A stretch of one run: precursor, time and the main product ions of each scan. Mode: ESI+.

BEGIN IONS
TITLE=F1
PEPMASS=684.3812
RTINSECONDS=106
99.0148 22
164.0851 100
165.0886 10
262.1292 10
290.1261 70
291.1298 13
417.2326 11
END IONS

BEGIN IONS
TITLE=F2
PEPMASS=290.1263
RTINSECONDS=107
99.0141 72
135.0585 5
149.0580 16
150.0671 5
164.0846 100
256.9250 6
END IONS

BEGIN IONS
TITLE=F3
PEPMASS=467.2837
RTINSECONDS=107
105.0413 2
164.0844 2
329.1733 8
330.1790 2
331.1899 10
332.1935 2
343.1836 2
345.2050 10
346.2090 2
371.1215 1
465.2698 1
467.2833 100
END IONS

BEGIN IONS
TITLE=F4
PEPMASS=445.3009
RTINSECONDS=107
136.0510 57
137.0540 6
153.0801 11
168.0803 100
169.0835 8
185.1086 48
186.1113 7
307.1902 11
308.1944 4
309.2068 19
323.2217 15
324.2268 4
END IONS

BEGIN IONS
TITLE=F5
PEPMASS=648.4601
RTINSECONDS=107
100.0818 2
182.1328 2
210.1299 4
211.1331 1
220.1156 1
224.1101 1
238.1278 1
250.2058 2
251.1957 1
276.1829 8
277.1865 1
279.1922 1
294.1942 7
295.1951 2
312.2109 1
439.3112 2
440.3110 1
461.3687 1
521.3544 3
548.4078 1
604.4732 1
648.4588 100
END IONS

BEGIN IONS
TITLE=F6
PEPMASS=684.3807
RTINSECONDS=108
99.0146 20
164.0851 100
165.0882 11
262.1297 10
290.1264 71
291.1296 14
417.2318 11
418.2358 4
682.4427 4
END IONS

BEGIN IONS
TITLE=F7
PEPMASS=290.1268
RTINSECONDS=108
99.0136 59
132.0554 4
135.0554 5
149.0605 15
164.0851 100
165.0895 12
END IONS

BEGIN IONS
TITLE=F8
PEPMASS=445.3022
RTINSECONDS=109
136.0509 62
137.0541 8
153.0783 9
168.0806 100
169.0840 11
185.1081 50
186.1143 8
307.1920 11
308.1943 4
309.2063 16
310.2091 4
321.2051 5
323.2239 13
324.2281 3
360.1655 3
END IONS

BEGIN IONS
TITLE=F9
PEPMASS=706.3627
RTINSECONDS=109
86.0651 1
162.0689 1
198.0388 1
210.1350 1
232.0791 1
253.0467 1
282.0771 7
283.0813 1
284.0748 3
310.0742 5
311.0740 1
312.0700 1
312.1093 3
343.1453 1
417.2223 5
418.2217 2
437.1800 4
438.1812 1
439.1768 1
524.3049 2
525.3076 2
542.2407 2
543.2440 1
550.2709 1
608.3287 1
622.0325 3
644.0073 3
706.3633 100
END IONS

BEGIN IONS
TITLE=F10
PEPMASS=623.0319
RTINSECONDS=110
269.9232 4
289.9308 6
290.9154 4
291.9267 4
329.9487 4
331.9438 10
333.9411 4
351.9512 8
353.9457 4
393.9639 20
395.9604 4
413.9713 13
415.9663 13
455.9826 18
457.9794 6
475.9893 20
477.9852 34
478.9828 4
540.0038 87
541.0065 9
558.0158 29
559.0162 4
623.0318 100
END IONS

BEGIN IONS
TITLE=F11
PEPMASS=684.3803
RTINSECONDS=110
99.0145 19
164.0851 100
165.0890 10
262.1295 9
290.1263 72
291.1292 13
417.2322 12
418.2361 4
682.4446 10
END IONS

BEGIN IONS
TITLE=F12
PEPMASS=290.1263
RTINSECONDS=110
99.0145 47
107.0614 5
149.0596 10
164.0847 100
165.0882 11
END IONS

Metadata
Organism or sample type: Moorena bouillonii
Acquired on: impact HD
Material: cyanobacterial biomass
Extract: dichloromethane-methanol (2:1)
Setting: Guam
Shrimp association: shrimp
Latitude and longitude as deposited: 13.25 N, 144.65 E
Project: Moorena bouillonii extracts
Keywords: Cyanobacterium, Moorena bouillonii
